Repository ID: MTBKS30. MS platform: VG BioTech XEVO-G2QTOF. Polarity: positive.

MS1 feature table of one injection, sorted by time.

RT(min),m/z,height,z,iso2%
10.46,91.498,1.3e2,-,-
10.46,267.263,1.6e2,-,-
10.46,160.983,1.3e2,-,-
10.46,439.179,1.2e2,-,-
10.46,301.214,3.6e2,-,-
10.46,154.987,1.2e2,-,-
10.47,173.133,3.4e2,-,-
10.47,281.245,2.2e2,-,-
10.47,156.990,2.1e2,-,-
10.47,147.930,1.4e2,-,-
10.48,449.115,1.7e2,-,-
10.51,178.991,1.9e2,-,-
10.51,223.990,3.8e2,-,-
10.51,89.506,1.9e2,-,-
10.51,186.978,3.6e2,-,-
10.51,130.045,2.5e2,-,-
10.51,256.918,1.4e2,-,-
10.51,165.983,1.2e2,-,-
10.51,449.101,1.2e2,-,-
10.52,142.989,1.4e2,-,-
10.52,140.991,2.0e2,-,-
10.52,158.961,1.5e2,-,-
10.53,101.071,2.0e2,-,-
10.53,171.146,1.3e2,-,-
10.53,112.519,3.5e2,-,-
10.53,141.983,3.0e2,-,-
10.53,182.960,3.0e2,-,-
10.53,91.505,3.0e2,-,-
10.53,148.059,2.8e2,-,-
10.53,188.960,2.2e2,-,-
10.53,301.218,1.9e2,-,-
10.53,355.110,1.3e2,-,-
10.54,282.908,1.5e2,-,-
10.54,255.206,2.0e2,-,-
10.54,90.502,3.3e2,-,-
10.54,279.232,1.4e2,-,-
10.55,91.503,3.0e2,-,-
10.55,131.536,2.7e2,-,-
10.55,89.503,1.8e2,-,-
10.56,106.088,2.0e2,-,-
10.56,182.983,1.8e2,-,-
10.56,355.100,1.6e2,-,-
10.56,286.912,1.5e2,-,-
10.56,281.251,2.5e2,-,-
10.57,223.992,3.9e2,-,-
10.57,255.233,2.2e2,-,-
10.57,282.909,1.4e2,-,-
10.57,182.962,3.3e2,1,-
10.58,190.958,2.9e2,-,-
10.58,281.246,1.7e2,-,-
10.58,182.986,2.7e2,-,-
10.58,89.507,2.5e2,-,-
10.58,449.111,1.7e2,-,-
10.59,284.906,2.9e2,-,-
10.59,85.076,2.9e2,-,-
10.59,147.930,1.4e2,-,-
10.59,130.157,1.5e2,-,-
10.60,110.519,1.4e2,-,-
10.60,267.274,2.3e2,-,-
10.60,265.257,1.8e2,-,-
10.60,167.999,1.5e2,-,-
10.60,165.984,1.2e2,-,-
10.62,283.251,2.3e2,-,-
10.62,132.531,1.4e2,-,-
10.62,149.932,2.1e2,-,-
10.62,182.966,2.1e2,-,-
10.62,114.016,1.7e2,-,-
10.63,190.961,1.4e2,-,-
10.64,267.269,2.0e2,-,-
10.64,256.916,1.3e2,-,-
10.64,109.521,1.3e2,-,-
10.64,148.060,1.4e2,-,-
10.65,186.986,1.9e2,-,-
10.67,140.994,2.6e2,-,-
10.67,154.990,1.7e2,-,-
10.68,153.137,1.7e2,-,-
10.68,130.050,1.3e2,-,-
10.68,158.958,1.3e2,-,-
10.68,102.128,1.2e2,-,-
10.68,112.519,3.1e2,-,-
10.68,182.961,2.3e2,-,-
10.68,195.992,2.2e2,-,-
10.69,195.995,2.3e2,-,-
10.69,171.151,1.4e2,-,-
10.69,110.521,1.4e2,-,-
10.69,89.510,1.9e2,-,-
10.70,267.264,2.5e2,-,-
10.70,224.990,1.4e2,-,-
10.70,149.928,1.4e2,-,-
10.70,185.987,1.4e2,-,-
10.70,281.249,2.2e2,-,-
10.70,354.936,1.6e2,-,-
10.71,149.023,1.5e2,-,-
10.71,149.935,1.2e2,-,-
10.71,142.121,2.2e2,-,-
10.72,187.979,1.3e2,-,-
10.72,284.914,3.2e2,-,-
10.72,190.956,2.0e2,-,-
10.72,89.509,1.3e2,-,-
10.72,158.962,1.2e2,-,-
